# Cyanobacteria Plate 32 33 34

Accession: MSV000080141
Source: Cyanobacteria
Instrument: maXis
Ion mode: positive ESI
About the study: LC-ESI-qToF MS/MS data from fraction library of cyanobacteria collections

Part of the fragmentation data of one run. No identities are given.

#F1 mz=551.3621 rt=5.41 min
+++ (>50%): m/z 313.169,551.362
++ (10-50%): m/z 263.131,281.143,295.157,299.152,314.173,331.178
+ (<10%): m/z 155.104,207.172,264.133,279.192,279.232,282.145,283.151,293.208,296.162,296.253

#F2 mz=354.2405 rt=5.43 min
+++ (>50%): m/z 354.241
++ (10-50%): m/z 279.192
+ (<10%): m/z 105.070,106.073,135.084,145.066,145.101,167.104,213.125,231.098,329.140

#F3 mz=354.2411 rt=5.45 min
+++ (>50%): m/z 354.240
++ (10-50%): m/z 279.194
+ (<10%): m/z 107.084,149.089,165.038,167.087,231.097,316.107,329.139,331.186

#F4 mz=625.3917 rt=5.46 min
+++ (>50%): m/z 625.391
++ (10-50%): m/z 367.207,622.029,623.028
+ (<10%): m/z 155.102,279.192,313.169,315.190,331.186,354.241,368.213,370.157,476.987,551.354,605.413,622.352,622.439,623.294

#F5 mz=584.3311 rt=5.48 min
+++ (>50%): m/z 581.364,582.368,584.329
++ (10-50%): m/z 354.237,448.244
+ (<10%): m/z 165.108,168.076,171.060,191.068,209.114,274.146,279.192,281.130,328.223,331.166,344.193,454.231,566.421

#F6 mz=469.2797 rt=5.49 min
+++ (>50%): m/z 221.190
++ (10-50%): m/z 109.064,123.080,222.193,359.209,469.280
+ (<10%): m/z 95.085,137.095,139.076,149.130,151.112,165.091,165.128,179.142,203.182,207.132,242.281,315.179

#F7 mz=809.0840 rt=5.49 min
+++ (>50%): m/z 727.160,807.086,809.084
++ (10-50%): m/z 221.131,235.148,239.143,253.159,254.164,277.159,278.165,295.169,296.175,313.178,355.190,479.204,539.227,667.138,728.162

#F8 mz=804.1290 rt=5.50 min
+++ (>50%): m/z 221.133,235.148,236.154,239.143,279.175,484.997,486.995,607.038,727.156
++ (10-50%): m/z 237.162,253.158,277.158,278.164,295.168,505.007,545.018,547.017,605.045

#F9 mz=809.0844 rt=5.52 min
+++ (>50%): m/z 727.158,807.084,809.083
++ (10-50%): m/z 221.132,235.148,236.153,239.144,240.148,253.158,257.153,277.158,295.170,296.175,355.191,479.205,539.221,667.137,728.159

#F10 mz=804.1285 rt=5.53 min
+++ (>50%): m/z 221.133,235.147,236.155,237.162,239.143,279.175,484.998,486.995,545.020,727.159
++ (10-50%): m/z 277.158,278.167,295.169,316.081,503.010,547.014,605.042,607.036

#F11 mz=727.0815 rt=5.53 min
+++ (>50%): m/z 235.149,279.173,484.996,486.998
++ (10-50%): m/z 107.085,221.132,223.112,236.154,237.161,239.143,278.166,361.235,363.059,405.071,487.997,503.009,505.006,547.012

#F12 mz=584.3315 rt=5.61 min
+++ (>50%): m/z 584.333
++ (10-50%): m/z 196.133,224.127,324.175
+ (<10%): m/z 160.111,161.131,178.123,197.135,206.118,251.162,279.195,315.189,317.210,318.212,357.211,361.231,443.263,454.228
